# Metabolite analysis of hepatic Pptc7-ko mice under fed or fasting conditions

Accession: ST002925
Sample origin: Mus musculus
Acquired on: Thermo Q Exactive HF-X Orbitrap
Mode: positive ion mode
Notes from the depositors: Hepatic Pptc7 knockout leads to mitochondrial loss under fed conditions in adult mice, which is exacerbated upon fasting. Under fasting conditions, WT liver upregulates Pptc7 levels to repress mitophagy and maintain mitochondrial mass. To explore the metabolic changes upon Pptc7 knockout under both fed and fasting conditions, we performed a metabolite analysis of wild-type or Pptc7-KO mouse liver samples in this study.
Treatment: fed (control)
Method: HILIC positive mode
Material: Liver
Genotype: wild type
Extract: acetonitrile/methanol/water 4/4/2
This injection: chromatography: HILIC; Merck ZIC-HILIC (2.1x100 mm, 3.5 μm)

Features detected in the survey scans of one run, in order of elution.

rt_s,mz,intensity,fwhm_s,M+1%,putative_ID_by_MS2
31,91.0547,1.6e7,3,-,
31,851.3971,1.4e7,3,52,
31,133.0647,8.8e6,3,-,
31,812.4448,7.6e6,3,59,
31,452.3944,7.1e6,2,-,
31,263.1275,6.0e6,3,-,
31,132.0808,5.9e6,3,-,
31,370.3317,4.5e6,3,-,
32,415.2111,1.9e9,3,26,
32,432.2376,6.1e8,3,26,
32,119.0857,2.4e8,3,10,
32,212.0196,1.4e8,3,8,
32,437.1929,1.3e8,3,26,
32,281.1381,9.7e7,3,16,C15H21O5+
32,846.4416,9.5e7,3,52,
32,135.0804,8.8e7,3,9,C9H11O+
32,453.1668,8.3e7,3,26,
32,424.3627,2.6e7,2,29,
32,397.2005,2.2e7,3,-,C24H29O5+
32,130.0651,1.7e7,2,-,
32,107.0858,1.7e7,3,8,
32,295.1174,1.6e7,3,19,
32,459.2371,1.2e7,3,-,
32,556.3051,1.2e7,2,35,
32,429.3179,1.2e7,2,-,
32,548.3005,8.3e6,4,38,
32,239.2115,6.5e6,2,-,
32,118.0653,6.2e6,3,-,
32,544.2691,5.8e6,2,-,
32,621.3497,5.4e6,2,-,
32,352.3067,5.2e6,3,-,
32,176.1068,5.1e6,3,-,
32,270.2424,5.0e6,3,-,
32,413.1951,4.8e6,4,-,
32,473.2635,4.7e6,3,-,
32,446.2528,4.5e6,5,-,
32,867.3706,4.4e6,3,46,
32,487.3598,4.3e6,2,-,
32,460.2687,4.2e6,4,-,
32,481.2197,3.8e6,2,-,
32,105.0702,3.7e6,3,-,
32,415.7594,3.6e6,4,-,
32,207.1590,6.6e7,2,10,C10H22O4 [M+H]+
32,224.1855,2.3e7,2,-,C10H22O4 [M+NH4]+
32,482.4045,2.0e7,2,-,C25H56NO7+
32,229.1409,1.4e7,2,-,
32,476.2636,1.3e7,2,28,
32,387.1798,1.1e7,2,28,
32,496.4204,8.7e6,2,-,
32,473.3445,5.5e6,2,-,
32,440.3576,4.7e6,2,-,
32,404.2064,4.3e6,2,-,
32,256.0457,4.0e6,3,-,
33,468.3892,2.7e7,2,25,
33,387.1929,1.8e7,2,-,
33,228.1957,6.5e6,3,-,
33,151.0964,6.0e6,3,-,
33,194.0092,5.8e6,7,-,
33,254.2475,5.3e6,3,-,
33,251.1851,7.4e7,2,12,Tetraethyleneglycol monobutyl ether; C12H26O5 [M+H]+
33,268.2116,3.3e7,2,-,C12H26O5 [M+NH4]+
33,526.4312,2.0e7,2,30,
33,512.4156,1.9e7,2,-,
33,273.1670,1.6e7,2,-,
33,138.0913,7.5e6,2,-,
33,540.4467,6.5e6,2,-,
33,196.0426,6.5e6,3,-,
33,334.3101,5.3e6,2,-,
33,386.3262,4.2e6,3,-,
33,331.2078,3.6e6,3,-,
34,570.4575,1.7e7,2,-,
34,556.4419,7.5e6,2,32,
34,359.0550,4.3e6,2,-,
34,431.2061,4.2e6,2,-,
34,257.2222,4.3e7,2,15,C14H29N2O2+
34,114.0916,1.4e7,2,-,C6H12NO+
34,506.2749,1.2e7,2,-,
34,285.2535,1.1e7,2,-,
34,240.1957,9.7e6,2,-,
34,489.2480,6.9e6,2,-,
34,250.1109,6.6e6,2,-,
34,243.2067,6.6e6,2,-,
34,614.4835,5.5e6,2,-,
34,343.0779,5.4e6,2,-,
34,294.1733,4.9e6,2,-,
34,226.1801,4.6e6,2,-,
34,658.5096,4.6e6,2,-,
34,288.0180,4.5e6,2,-,
34,577.5190,4.4e6,2,-,
34,216.1958,3.9e6,2,-,
34,702.5360,3.7e6,2,-,
35,272.0408,1.1e7,2,-,
35,272.2582,1.1e7,3,18,
35,496.2717,9.7e6,2,34,
35,627.5347,8.4e6,4,43,
35,464.2830,8.1e6,2,26,
35,531.3093,5.9e6,2,-,
35,514.2835,4.5e6,2,-,
36,764.5223,2.5e7,12,49,PE 38:6; C43H74NO8P [M+H]+
36,480.2778,2.0e7,2,27,
